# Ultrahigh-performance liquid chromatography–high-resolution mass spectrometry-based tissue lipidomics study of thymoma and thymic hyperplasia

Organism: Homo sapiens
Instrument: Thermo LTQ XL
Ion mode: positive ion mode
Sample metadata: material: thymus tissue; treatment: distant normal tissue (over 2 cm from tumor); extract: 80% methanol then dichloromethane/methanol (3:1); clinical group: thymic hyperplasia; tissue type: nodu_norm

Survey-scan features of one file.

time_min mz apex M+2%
5.14 198.124 3.2e3 -
5.14 432.237 3.2e3 -
5.14 265.144 2.8e3 -
5.16 384.356 2.0e4 -
5.16 356.316 1.0e4 -
5.16 429.396 8.9e3 -
5.16 434.323 8.0e3 -
5.16 324.217 7.4e3 -
5.16 384.365 6.5e3 -
5.16 430.375 5.9e3 -
5.16 338.328 5.8e3 -
5.16 429.441 5.2e3 -
5.16 677.694 3.9e3 -
5.16 406.917 3.3e3 -
5.16 618.390 2.9e3 -
5.16 433.367 2.9e3 -
5.18 338.331 9.3e3 -
5.18 431.351 5.8e3 -
5.18 384.319 3.9e3 -
5.18 200.144 3.8e3 -
5.18 384.383 3.4e3 -
5.18 426.322 2.8e3 -
5.19 438.347 4.3e3 -
5.19 788.520 4.3e3 -
5.19 856.584 4.1e3 -
5.19 168.016 3.5e3 -
5.19 272.938 3.1e3 -
5.19 338.318 2.8e3 -
5.21 116.081 8.5e3 -
5.21 200.136 5.2e3 -
5.21 161.107 4.4e3 -
5.21 184.181 4.0e3 -
5.21 455.420 2.8e3 -
5.21 144.138 2.7e3 -
5.23 584.560 3.2e4 -
5.23 429.374 2.3e4 -
5.23 200.141 6.5e3 -
5.23 178.037 4.0e3 -
5.23 751.565 3.4e3 -
5.23 339.333 3.3e3 -
5.23 151.061 3.1e3 -
5.24 833.587 6.8e3 -
5.24 738.505 4.2e3 -
5.26 429.393 1.1e4 -
5.26 429.425 7.1e3 -
5.26 626.534 5.3e3 -
5.26 654.565 4.9e3 -
5.26 384.400 3.2e3 -
5.26 430.419 2.8e3 -
5.28 370.355 2.2e4 -
5.28 790.557 4.1e3 -
5.28 180.081 4.0e3 -
5.28 194.061 3.0e3 -
5.28 124.087 3.0e3 -
5.29 383.399 6.4e3 -
5.31 387.381 3.0e3 -
5.33 429.418 1.4e4 -
5.33 876.558 5.9e3 -
5.33 151.096 3.3e3 -
5.33 232.050 3.1e3 -
5.33 436.349 2.8e3 -
5.35 689.559 3.2e4 -
5.35 307.055 5.0e3 -
5.35 209.154 3.8e3 -
5.35 651.567 3.4e3 -
5.36 902.574 6.4e3 -
5.36 385.339 4.3e3 -
5.36 256.264 3.7e3 -
5.36 158.118 3.4e3 -
5.36 192.138 3.2e3 -
5.38 966.184 3.2e3 -
5.38 803.867 3.0e3 -
5.40 849.873 1.6e4 25
5.40 690.561 1.1e4 -
5.40 102.126 7.9e3 -
5.40 721.584 3.9e3 -
5.40 385.342 3.1e3 -
5.40 660.639 3.1e3 -
5.42 750.561 6.0e3 -
5.42 429.366 4.4e3 -
5.42 384.314 3.3e3 -
5.42 384.385 3.0e3 -
5.43 338.331 5.5e3 -
5.45 744.560 4.0e3 -
5.45 428.392 2.9e3 -
5.47 546.486 6.4e3 -
5.47 384.401 2.7e3 -
5.50 198.271 9.1e3 -
5.50 182.165 8.5e3 -
5.50 386.377 7.7e3 -
5.50 766.555 4.0e3 -
5.50 385.339 3.0e3 -
5.50 540.494 2.8e3 -
5.52 764.521 1.4e4 -
5.52 540.515 6.2e3 -
5.52 543.543 4.8e3 -
5.52 714.505 4.1e3 -
5.52 800.558 3.7e3 -
5.52 156.150 3.5e3 -
5.52 453.387 3.2e3 -
